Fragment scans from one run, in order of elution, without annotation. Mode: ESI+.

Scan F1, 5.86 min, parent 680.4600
Mass:
680.4625 639.0161 624.3230 623.2158 623.0074 598.9518 597.9398 595.2990 572.7693 569.2399 547.4137 509.2312 498.9706 498.0518 491.0760 478.0017 438.8830 432.9604 420.8404 419.0276 413.2532 378.8130 346.0670 337.2123 333.2088 313.1878 310.1311 82.9898
relative abundance:
9999 1784 1895 1709 1487 1970 1599 1672 2193 1413 1450 1450 2044 2081 1376 1970 1895 1413 1376 1636 1599 1933 1376 2081 2119 1376 1895 1562

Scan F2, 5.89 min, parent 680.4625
Mass:
639.0204 634.6820 632.9804 599.9443 584.9458 565.0788 565.0079 555.0023 545.1465 540.0253 537.5060 517.0439 513.0063 483.9176 474.8961 464.9924 447.1842 446.8102 351.0364 291.1591 285.8446 271.1663 244.9106 231.1780 203.0162 172.9872 172.9663 165.0052
relative abundance:
8111 8678 9244 9433 7734 7356 9055 7923 8678 8111 9433 8111 7923 7923 7923 7545 7356 7923 7545 9999 7545 9810 7734 8300 8678 8678 9244 8678

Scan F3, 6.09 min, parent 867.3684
Mass:
797.0579 739.1764 737.0000 729.0455 719.9815 651.8994 623.0323 621.0046 586.7115 521.1381 456.1913 456.1616 455.2407 455.1656 454.1700 453.1664 449.0104 438.1988 437.1969 385.0638 384.6505 365.4383 260.2117 203.7958 181.1364 177.0370 166.0205 149.0018
relative abundance:
283 320 288 240 320 256 288 288 310 246 278 401 331 1373 3332 9999 240 310 854 278 283 315 267 240 320 337 251 310

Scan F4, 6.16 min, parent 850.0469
Mass:
810.0323 808.9968 807.9984 774.9998 644.0042 573.1024 561.8182 557.0507 536.0599 529.1830 482.8948 439.1996 438.1920 437.2409 437.1933 415.2132 387.8462 359.2214 344.8109 326.1096 244.9075 242.8679 230.1123 216.8656 213.9542 181.0160 159.1091 101.0597
relative abundance:
1169 1910 7641 1286 897 1189 1189 877 838 936 975 1130 5400 1092 9999 877 838 916 1228 818 1423 916 955 1326 818 1286 1053 994

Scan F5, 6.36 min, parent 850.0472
Mass:
809.9902 809.0016 807.9979 804.9573 767.0244 731.3181 725.9362 722.9987 656.5775 650.8191 602.9774 555.3352 549.0944 525.7136 522.1600 519.2025 443.1371 438.1964 437.1854 437.0404 400.8252 392.2867 328.7608 299.2606 283.0387 275.1483 268.8473 166.8386
relative abundance:
889 2025 9999 1210 914 1111 1062 1136 963 938 1136 1062 914 963 1260 1012 1531 1062 1037 914 914 1456 1185 1456 1037 1136 1210 1975

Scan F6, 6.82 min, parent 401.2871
Mass:
401.2888 367.0703 356.2362 356.1499 327.1658 297.3000 281.2488 274.3212 269.8062 247.9281 245.1097 233.8910 216.1256 203.1125 203.0502 184.0711 159.0565 148.8490 130.9942 129.9429
relative abundance:
9999 760 1300 1340 760 880 860 880 1140 840 1100 980 1060 820 1040 920 920 940 1240 1020

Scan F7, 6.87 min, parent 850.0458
Mass:
850.0541 830.9946 811.3821 810.0124 809.1809 809.0029 808.1521 808.0030 794.5961 794.3775 788.9522 764.9938 687.5726 661.5988 636.1100 632.0355 573.7926 463.3649 452.9237 435.1762 404.8346 366.1036 310.8562 283.2827 283.0184 270.2407 184.0747 142.9401
relative abundance:
1538 915 1019 1060 1310 2328 1351 9999 1227 831 810 853 977 1164 810 831 1164 1164 956 1559 977 873 1268 936 1455 998 1310 998

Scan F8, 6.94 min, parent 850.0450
Mass:
850.0446 810.0178 809.0049 808.2988 807.9954 807.8412 789.0526 721.1392 718.7337 669.4910 663.6403 661.6241 643.1684 618.9503 602.2401 582.4915 580.0186 531.2838 483.3141 474.6826 443.1368 423.8389 403.1285 371.0226 351.1406 226.1161 164.9183 133.0819
relative abundance:
1218 1261 2956 1000 9999 1522 1087 1500 1434 1152 1022 1108 1326 1305 1000 1305 1218 1065 1065 1196 956 1130 1022 1130 870 913 891 913

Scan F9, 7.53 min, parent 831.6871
Mass:
831.6840 764.5093 744.9265 711.3818 691.6602 690.6455 689.6407 675.6201 634.6213 579.4964 498.8059 482.3441 465.3392 404.3944 402.1549 359.0026 292.2656 290.8028 283.0316 211.0587 205.0889 204.0858 184.2260 184.0726 133.0841 125.9985 104.1098 79.0514
relative abundance:
1296 885 987 967 905 1193 1049 1152 1378 967 947 1070 905 987 905 864 1029 905 1091 1461 1029 987 843 9999 823 1276 823 1543

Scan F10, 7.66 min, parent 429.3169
Mass:
429.3183 362.3437 345.2279 331.3027 327.0829 317.2356 316.1849 310.2836 309.2808 298.8889 297.2004 289.1577 284.0860 283.0082 278.1899 260.1506 260.0865 242.2887 233.1678 191.0551 190.0782 184.0777 154.2002 151.0347 148.9653 145.0056 116.0009 109.0971
relative abundance:
9999 950 666 1434 626 768 1111 828 788 1111 748 1152 646 768 707 950 1677 707 1656 1515 606 646 909 1010 1050 1212 1354 1070

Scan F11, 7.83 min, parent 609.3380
Mass:
609.3402 554.3420 535.0891 527.2686 499.0504 494.9733 467.3743 438.4208 429.0193 423.1802 341.3094 339.1424 336.1290 319.0298 309.2321 302.0350 289.0970 255.2492 226.2536 185.0795 184.0697 177.1243 175.0378 170.0894 164.9336 134.8259 124.1135 104.1018
relative abundance:
9999 1008 1064 875 1103 931 1540 856 1330 856 1122 912 931 1312 970 875 912 1216 893 1141 931 970 950 970 1122 1197 1330 893

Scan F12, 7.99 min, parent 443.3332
Mass:
443.3316 441.2851 406.2718 401.2390 340.3589 340.3076 323.0404 308.9525 287.0457 283.2626 276.1151 270.0349 265.2608 197.1089 195.1268 183.0571 178.9997 168.0965 164.9337 159.0264 139.1135 86.0933 79.0552
relative abundance:
9999 976 628 861 1047 884 1418 930 1302 930 1139 1023 1488 907 1070 1465 1326 861 1093 1047 1418 1209 790

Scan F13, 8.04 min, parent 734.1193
Mass:
732.5595 731.5948 730.3234 678.0720 645.9796 604.4667 592.5438 591.5232 527.2640 517.6814 514.8810 462.4496 425.4078 377.2361 359.2478 354.7856 336.3513 328.7786 319.2075 316.1675 269.1568 247.0962 225.0741 200.1346 184.0713 147.1151 87.0403 86.0970
relative abundance:
1467 1743 1147 1261 1238 1490 1720 1675 1124 1078 1261 1467 1078 1490 1078 1169 1078 1354 1354 1055 1399 1101 1078 1078 9999 1651 1078 1330

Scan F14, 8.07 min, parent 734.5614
Mass:
734.5698 734.5516 732.6517 695.9905 691.3152 663.6509 626.4111 593.5748 592.5406 591.5571 591.5383 590.7778 490.6006 413.2530 403.2804 377.2188 373.2739 345.1877 316.9811 280.2763 204.0867 186.0746 186.0005 185.0961 184.0716 133.0912 117.0891 86.0915
relative abundance:
2228 3069 1000 977 1522 1500 1409 1114 1227 1545 1886 977 1205 977 1045 1477 1045 977 1318 977 1273 1000 1205 1159 9999 1136 1340 1568

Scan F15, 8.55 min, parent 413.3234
Mass:
413.3213 397.4257 377.2827 343.2109 320.2277 303.2074 301.1376 298.1714 282.8781 265.2719 264.2629 210.0869 209.1861 184.0698 178.1524 172.0604 165.0921 135.0823 127.1325 126.0790 86.0989
relative abundance:
9999 638 844 638 751 563 807 975 844 957 694 713 919 900 431 1107 619 994 732 1388 1538

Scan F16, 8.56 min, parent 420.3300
Mass:
392.0859 381.1110 378.3336 363.1808 345.1507 329.1718 321.1426 292.2932 271.0813 246.8370 228.1234 208.8814 206.0154 204.1110 202.1081 195.9692 192.9283 184.0708 181.0616 172.9873 172.1453 171.1696 171.1374 148.9703 116.0803 115.0780 109.1034 89.0567
relative abundance:
934 1005 862 898 772 754 736 1059 629 808 772 843 790 772 1023 1023 1059 1239 843 934 1149 718 9999 1059 969 951 969 1257

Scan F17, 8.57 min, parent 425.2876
Mass:
425.2874 399.3421 387.8034 370.1352 332.1758 281.1709 270.2114 268.0363 255.1574 253.2146 244.0280 240.9234 219.1666 219.0933 206.0212 203.0276 189.0849 184.9826 184.0740 183.1379 173.0449 165.0819 164.9236 162.9485 135.1170 123.1190 109.1034 94.0802
relative abundance:
9999 358 498 381 319 467 428 420 343 460 335 319 444 374 405 335 444 545 381 522 350 460 327 343 413 460 366 428

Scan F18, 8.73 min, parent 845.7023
Mass:
843.6666 808.0014 790.9468 784.5717 762.5436 662.6320 644.6606 622.0255 575.0504 482.9385 411.3763 397.3661 351.3642 309.2077 300.2550 299.2535 272.1951 245.1377 204.0794 185.0743 184.9203 184.1063 184.0717 183.1270 149.1255 115.1099 104.1140 103.9275
relative abundance:
1164 3691 1296 1340 1077 1516 1164 1340 1033 1142 1142 1011 1186 1011 1055 1011 1208 1011 1208 1274 1252 2351 9999 1318 1164 2153 1252 1142

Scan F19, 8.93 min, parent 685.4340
Mass:
685.4374 665.4617 664.4739 658.9223 629.3996 627.8695 608.3829 607.4370 557.3792 552.3333 550.5297 498.2649 496.2724 451.1148 428.3197 419.2800 402.2391 353.2717 351.6549 341.1993 326.1240 309.1727 301.2030 282.0562 237.1950 235.0995 184.0751 177.1138
relative abundance:
9999 440 488 600 488 472 608 416 448 512 432 744 632 448 440 416 456 440 608 424 488 456 456 648 416 520 584 464

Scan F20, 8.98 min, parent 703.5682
Mass:
605.5665 603.5211 565.5184 563.5002 560.4621 541.2779 466.3565 463.2451 452.2767 443.2750 440.2042 413.2775 385.4267 385.2277 343.3434 339.2853 334.2875 325.2701 318.2528 304.1635 186.0764 185.0737 184.1046 184.0717 184.0239 129.0990 124.9965 93.0667
relative abundance:
543 408 371 1014 435 362 362 362 381 444 489 507 507 426 417 444 471 525 561 507 661 1087 561 9999 553 371 525 489

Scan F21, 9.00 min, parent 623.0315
Mass:
623.0319 559.0181 558.0176 541.0076 540.0073 495.9970 494.0097 477.9895 475.9935 457.9758 455.9864 415.9738 413.9800 393.9691 371.9716 352.9410 351.9620 331.9580 329.9547 310.9944 292.9221 289.9464 287.9450 265.2709 264.2680 248.9800 188.0087 125.9920
relative abundance:
8128 831 3280 1927 9999 839 784 4459 3084 792 1981 1662 1670 2307 956 1049 1740 909 722 777 722 925 792 746 1716 1305 753 886

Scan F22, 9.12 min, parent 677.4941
Mass:
675.5793 675.3305 664.9572 664.4484 663.6763 663.4543 644.3589 608.3955 607.3865 598.1786 551.3260 536.5040 495.2521 483.3536 456.2337 354.1794 349.2546 300.8029 292.2217 254.1484 233.1695 204.1479 204.0895 193.1465 186.1197 176.1442 175.1273 117.0884
relative abundance:
1169 1255 1125 3420 1147 9999 1277 1666 5497 1299 3073 1428 1190 1385 1493 1363 2229 1104 1104 1299 2186 1190 1579 1233 1450 1147 1255 2359

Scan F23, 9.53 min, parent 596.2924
Mass:
596.2930 593.3880 553.4205 545.2651 525.7173 509.1819 501.3578 497.2822 441.2098 437.2845 396.3759 328.3412 313.3003 313.2722 312.2878 311.3017 310.3101 302.9823 301.2961 301.0650 286.0093 282.2712 269.1339 249.1095 213.1288 125.0742 118.0871 87.0366
relative abundance:
9999 1103 1148 1457 1236 1258 1280 1766 1170 1479 1434 1942 1324 1081 1081 1148 2846 1324 1126 1655 1192 1170 1192 1059 1434 1126 1126 1368

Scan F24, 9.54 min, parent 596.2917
Mass:
596.2941 594.3605 576.3141 537.3189 517.0795 463.9426 442.2254 423.2579 409.2219 396.3829 355.0814 329.3338 327.3383 312.2954 311.2951 310.3087 310.1626 309.3124 284.8103 275.1217 249.1220 222.1076 201.1510 184.8932 182.9145 134.0905 112.0760 109.1054
relative abundance:
9999 1218 1335 1803 1241 1194 1171 1147 1335 1382 1265 1476 2646 1194 1171 3069 1171 1265 1476 1568 1194 1241 1311 1288 1241 1522 1499 1382

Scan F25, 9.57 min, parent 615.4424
Mass:
615.4441 510.4298 475.9960 451.2078 433.3122 379.3124 373.3199 364.8571 356.0787 353.2410 341.3279 340.2233 319.3034 294.1381 277.9946 275.1383 263.2057 255.1160 248.9621 228.0393 225.0980 212.0623 211.0937 208.9216 201.1314 133.0797 87.0386 86.0952
relative abundance:
9999 1111 1059 937 954 886 972 851 903 851 903 886 903 886 1267 954 954 1007 1059 1042 1024 868 989 868 886 1337 1024 1024

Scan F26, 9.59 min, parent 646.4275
Mass:
646.4278 644.4216 595.8373 587.4094 586.4047 535.3074 534.0729 499.3080 486.0888 474.2798 446.1716 391.1964 307.1243 297.1081 279.8470 277.2161 264.3033 264.2686 256.1584 241.1034 234.1492 218.1591 205.1232 193.0856 174.0713 165.0536 162.1247 117.0912
relative abundance:
9999 1177 1213 2390 2978 1654 1177 1066 1048 2096 1323 1158 1121 1177 1250 1139 1048 2666 1048 1802 2610 1048 1103 1048 1286 1139 1139 1195

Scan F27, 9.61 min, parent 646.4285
Mass:
646.4236 644.5868 643.5370 643.4669 630.6218 586.3963 534.3038 475.2891 474.2815 359.2422 284.8069 282.1395 281.2087 281.1420 280.1536 278.1801 264.2679 262.1295 253.1479 243.0940 235.1543 234.1468 229.1181 205.0833 204.1904 189.1066 166.0921 97.0670
relative abundance:
9999 3042 1521 1291 1730 1687 1333 1625 2375 2229 1188 1312 1188 1208 2605 1479 2063 1395 1271 1374 1166 4084 1166 1833 1125 1333 1229 1500

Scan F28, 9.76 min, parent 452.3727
Mass:
414.2645 413.2659 378.3258 339.2706 327.2090 301.1917 301.1403 281.1488 275.1281 261.1337 207.1811 192.1063 190.0208 189.0145 182.1200 168.1052 164.1050 155.1026 150.0909 150.0251 142.9710 137.1184 137.0998 136.1100 123.1145 111.0786 109.0951 95.0796
relative abundance:
2485 9999 1366 892 1063 968 4326 1138 1252 911 1006 1025 968 2030 987 1366 929 1233 2145 1214 1044 911 929 2334 911 1404 1100 1196

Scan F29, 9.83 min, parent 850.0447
Mass:
850.0452 846.5671 810.0073 809.0018 807.9964 788.6281 770.3911 693.4331 684.6356 661.6125 548.3860 473.0295 435.2175 415.2760 413.2578 389.0998 379.3276 339.1460 299.2568 258.8825 249.1879 204.0881 184.0730 177.1110 164.8570 164.0056 117.0869 87.0458
relative abundance:
1139 1247 1161 1849 9999 989 1161 1247 1011 1097 946 1032 1161 989 1849 968 946 1053 1118 1011 1011 968 2495 1032 1011 1075 946 1183

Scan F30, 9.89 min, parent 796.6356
Mass:
793.4915 461.3020 460.3036 459.3011 421.2441 406.2453 405.2472 404.2430 403.2396 349.1846 348.1795 347.1769 338.3436 337.0977 321.3124 292.1156 291.1143
relative abundance:
308 503 2394 7509 250 203 499 2441 8393 280 1946 9999 1158 270 237 348 781

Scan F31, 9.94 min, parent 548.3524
Mass:
548.3531 511.3260 511.2874 507.3016 494.0098 490.3222 467.3808 436.2800 434.2536 433.2453 417.2148 403.2404 381.2661 378.1867 377.1931 373.3544 355.2605 346.3297 338.3412 324.1490 321.1924 321.1222 225.1261 220.7558 179.1162 174.9064 163.1083 98.1158
relative abundance:
1532 1936 3469 4565 2746 1648 1561 1648 2544 5546 1589 1734 1908 3613 9999 1734 1994 1676 1936 2138 1792 6069 2629 1676 2456 1648 1561 1763

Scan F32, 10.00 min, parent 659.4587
Mass:
659.4607 607.3917 599.4219 577.4568 551.3251 548.3361 547.3297 527.3323 498.8505 488.3221 439.1924 417.2715 387.1299 375.2349 351.1480 336.2711 307.1939 306.1878 295.1479 293.1398 284.1665 274.1400 267.1223 242.2857 228.9376 223.1412 175.1246 145.0895
relative abundance:
9999 4050 1247 1451 2842 1207 1514 1125 1145 1063 1207 1329 1329 1207 1084 1329 1063 1288 1125 1063 1350 1084 1166 1084 1063 1186 1084 1615

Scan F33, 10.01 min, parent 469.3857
Mass:
469.3866 467.5272 466.5411 466.4980 431.2867 408.7837 399.2027 353.2744 313.0892 307.1626 304.1044 303.2141 294.3186 285.2869 284.2604 264.9176 264.8949 244.1085 221.1487 212.2359 211.1368 203.1407 195.0740 161.0229 151.0665 137.0927 118.1065 84.0744
relative abundance:
9999 528 517 666 494 551 562 517 700 677 517 562 620 781 482 689 551 620 735 666 528 677 632 781 505 666 562 597

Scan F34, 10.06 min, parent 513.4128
Mass:
513.4106 511.4067 511.3463 505.2691 496.4384 470.3229 457.2822 404.7707 379.2311 361.8069 345.1565 336.8024 315.1504 308.0343 297.1458 289.1005 284.2644 283.2642 275.8015 256.2620 239.0417 206.0696 205.1176 200.8777 199.9828 178.9040 127.1078 123.1277
relative abundance:
9999 501 596 445 539 464 1693 482 530 586 605 586 464 426 454 473 435 586 426 1078 435 482 492 748 511 643 748 435

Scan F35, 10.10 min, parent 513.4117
Mass:
513.4133 511.4047 511.3463 491.7987 474.3320 473.2849 469.3448 428.4760 424.8012 421.2850 366.3737 358.3705 336.8036 318.8488 313.2054 291.7496 283.2598 281.0988 270.8586 259.2346 257.2636 256.2650 239.1646 212.0999 205.1546 201.0101 199.0057 101.0577
relative abundance:
9999 373 278 337 293 278 300 351 285 315 271 271 300 329 293 359 710 329 293 293 410 753 388 300 366 344 344 424

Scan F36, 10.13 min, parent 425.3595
Mass:
425.3605 423.3234 423.2375 422.7919 406.9652 391.3618 370.3644 368.3854 367.2074 286.1673 285.2232 270.1361 261.9397 259.0778 246.1004 236.9746 213.0563 198.0878 192.0677 185.8866 175.1167 175.0536 165.0869 163.0651 145.0967 107.0759 95.0835 45.9828
relative abundance:
9999 328 624 372 284 492 449 339 678 503 525 744 733 514 580 284 667 591 460 613 481 339 405 525 591 263 788 624

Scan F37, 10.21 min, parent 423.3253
Mass:
423.3239 421.3295 421.1993 407.2973 406.9131 391.2677 379.2387 365.2331 365.1419 332.1932 329.9800 322.1478 317.3275 312.2176 306.1497 269.9662 263.1186 245.1439 241.2874 239.1431 207.8139 173.0055 156.1008 150.0226 138.0884 100.9458 89.0529 87.0440
relative abundance:
9999 442 380 1043 336 336 363 442 433 407 495 424 407 495 354 318 478 451 548 451 416 336 416 327 380 416 583 654

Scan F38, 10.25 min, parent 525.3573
Mass:
525.3632 523.7781 523.6034 523.3215 522.6914 522.5930 494.4828 362.1795 357.1486 338.1439 316.9881 313.1810 299.3017 294.1790 286.1581 285.1447 283.1657 282.2766 270.3224 235.1666 233.1346 231.9433 191.9053 190.9038 179.0982 135.9756 123.1142 86.0583
relative abundance:
6157 1601 3095 2419 1672 9999 2064 2278 1708 2348 1672 6332 2135 1993 3950 7118 1850 1921 1637 1780 3237 2384 2206 2242 2135 2384 1672 2135

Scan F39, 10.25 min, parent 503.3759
Mass:
501.4299 501.3256 488.1028 483.3406 457.2700 437.2065 395.2450 393.2203 345.2134 333.1727 317.1758 280.0899 279.0662 275.2669 243.1189 242.0168 203.0644 198.9973 195.0239 193.0277 158.1127 157.0646 142.0550 128.0104 123.0043 105.9960 104.9984 101.0597
relative abundance:
1817 2329 1590 1534 3408 2016 1620 1449 1477 1534 1534 1620 1620 1761 1534 1761 1789 1562 1733 1903 2016 1789 1477 2046 1562 1789 9999 1817

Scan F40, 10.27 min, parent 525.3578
Mass:
525.3586 523.5931 523.3870 523.2960 523.2324 522.5949 516.6509 508.4064 507.1298 500.3260 470.1980 427.2221 382.3227 329.7527 314.1792 313.1766 287.1367 285.1456 283.2572 263.2003 235.2032 219.1197 199.0843 190.9070 156.0722 144.0761 127.0742 109.0993
relative abundance:
4084 3305 1500 1528 1611 8666 1805 1444 1750 1472 1555 1722 1472 1611 1833 2861 1555 9999 3415 1528 1500 1444 1722 1777 1944 1444 1555 1639

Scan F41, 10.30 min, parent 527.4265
Mass:
527.4275 525.6721 525.3572 525.2792 524.3922 507.9938 422.8163 418.2507 401.2202 365.8030 340.1352 318.2102 313.1735 306.1601 291.0844 288.1311 287.3320 285.1527 283.2587 281.1720 279.1856 267.1320 265.1053 256.2379 217.8678 217.1525 188.0365 181.0721
relative abundance:
9999 218 295 432 240 321 214 231 210 201 312 270 265 201 210 240 222 291 428 201 205 278 231 201 201 222 231 218

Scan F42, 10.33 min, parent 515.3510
Mass:
515.3557 513.4163 513.3304 513.2809 512.5141 451.2921 419.2361 381.8096 373.2237 364.1792 363.7832 363.1710 345.1616 311.2769 308.1080 307.1090 293.0990 286.7626 269.0886 268.9188 256.2610 251.0463 207.1725 200.1852 143.0853 139.1111 93.0629 91.0696
relative abundance:
3618 872 1001 969 1615 1001 2391 953 969 1405 904 9999 1163 953 986 6591 1082 1324 953 953 1357 3264 937 921 1324 889 921 1196

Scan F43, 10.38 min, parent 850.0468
Mass:
828.8365 809.9832 808.9989 808.0003 763.4338 753.5576 686.5781 686.4843 684.6424 675.9811 649.6434 648.6203 635.0582 601.5044 575.1654 569.3639 541.4033 308.8236 303.9939 285.8315 284.2876 283.9894 282.2734 278.9203 254.9765 206.1325 157.1245 117.0892
relative abundance:
893 1120 1523 9999 876 771 1016 963 788 1156 771 788 1086 1103 945 823 893 1103 823 840 806 928 788 893 753 893 1120 1226

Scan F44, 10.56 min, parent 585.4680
Mass:
585.4702 582.3816 582.0986 567.3969 556.4600 527.4652 498.8066 475.1884 455.9793 419.1256 410.9009 410.3571 363.1582 351.3383 327.2811 288.1820 283.2748 282.2715 279.0895 233.1529 220.2069 185.1340 170.9982 166.1435 131.0875 123.1190 113.0568 89.0042
relative abundance:
9999 874 840 857 908 790 1244 941 924 790 874 807 823 857 941 1160 1495 807 823 840 890 823 890 1042 890 975 890 823

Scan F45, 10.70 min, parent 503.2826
Mass:
503.2834 501.4189 501.4004 458.2740 415.2276 409.0974 399.2214 370.2267 353.2783 333.1254 324.0952 317.3208 301.2202 284.2638 282.2765 276.9548 260.8598 256.1584 255.2270 213.1027 204.0257 195.0602 193.0857 183.1162 181.0508 159.1191 143.0352 138.0908
relative abundance:
9999 1457 1059 1457 971 949 1126 1103 1545 883 1434 1016 949 883 971 1059 1368 905 1368 1059 905 994 1346 949 927 1390 1148 971

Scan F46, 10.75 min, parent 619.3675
Mass:
619.3640 602.0129 559.5046 559.0215 558.0139 540.0071 477.9905 475.9988 473.6826 457.9874 455.9937 415.9734 414.9763 413.9796 411.9833 391.9722 352.9420 333.9482 331.9550 309.9500 290.9311 282.2798 264.2647 256.9034 167.9985 125.9907 119.0221 109.1013
relative abundance:
2885 751 825 856 1638 9999 1944 920 835 920 983 951 793 803 1067 687 994 825 877 751 1479 729 1817 708 803 782 666 771

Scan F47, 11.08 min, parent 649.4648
Mass:
649.4631 647.6312 647.5352 647.4472 631.5258 587.3569 551.4815 547.2230 538.3273 537.3405 535.3240 426.2036 425.1905 406.2252 350.1542 332.8388 296.9985 295.2129 287.1434 265.2886 265.2666 264.2654 213.0768 196.0637 195.0824 195.0602 140.8516 139.0781
relative abundance:
9999 889 1324 3894 904 953 986 1034 1777 1938 1324 904 969 1082 921 1001 953 986 1196 953 969 4167 2003 937 1001 969 1034 921

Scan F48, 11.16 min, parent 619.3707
Mass:
619.3688 617.5988 594.4362 591.1547 573.3593 558.0192 553.3833 541.0091 540.0053 520.0933 477.9960 475.9930 455.9862 426.3433 415.9674 413.9756 409.4756 393.9661 382.2605 371.9654 353.9475 334.4075 301.1479 291.9375 277.0641 248.9835 201.1624 175.0300
relative abundance:
4577 1968 1144 1225 1927 4357 1787 1727 9999 1506 2027 1305 3613 1326 2350 1366 1526 1526 1124 1185 1144 1104 1385 1606 1164 1445 1285 1124

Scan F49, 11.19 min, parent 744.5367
Mass:
744.5356 742.5127 724.6406 688.6240 687.4811 684.5216 684.4681 617.4878 606.5509 604.5363 603.5295 589.3969 498.3761 417.2556 389.2570 381.2275 319.1153 308.1432 294.9501 269.1084 268.2641 265.2447 263.1284 234.1800 184.0723 167.9214 135.0014 115.0759
relative abundance:
9999 1622 1056 981 2151 1056 1000 1189 1113 1151 1528 1037 1265 1075 1019 1037 1019 1359 1019 1132 1490 1283 1000 1774 1302 1226 1377 1698

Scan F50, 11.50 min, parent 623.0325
Mass:
623.0338 621.3735 620.3656 607.3931 559.0235 558.0118 552.3316 551.3290 540.0071 496.2686 495.2644 477.9864 457.9810 455.9794 439.2009 436.9824 413.9799 393.9698 370.9656 340.3629 329.9653 311.9545 269.9404 253.9427 248.9811 247.9283 226.9511 162.9993
relative abundance:
7580 1444 3557 2179 1712 2511 1578 5534 9999 1756 6335 1712 1801 2334 1911 1401 1868 1512 1423 1512 1401 1378 1666 1378 1378 1845 1401 3023

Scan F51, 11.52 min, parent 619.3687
Mass:
619.3613 617.3051 603.8954 558.0234 540.0028 533.9175 517.4285 496.9792 477.9924 475.9891 455.9972 415.9720 413.9857 393.9597 389.2374 387.2633 374.0386 351.9654 351.8564 331.7303 303.1175 289.9462 270.0285 227.0858 213.0710 168.0064 134.9945 123.0440
relative abundance:
9999 2023 1676 2081 9564 1763 1763 1734 4133 4885 2629 2832 2544 2398 1676 1763 2052 3930 1734 1792 2081 3093 1878 1763 2081 1648 1734 2544

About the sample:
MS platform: maXis
Run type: blank
Data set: CF Strains ASM Media
Keywords: Cystic Fibrosis, isolates, pathogen
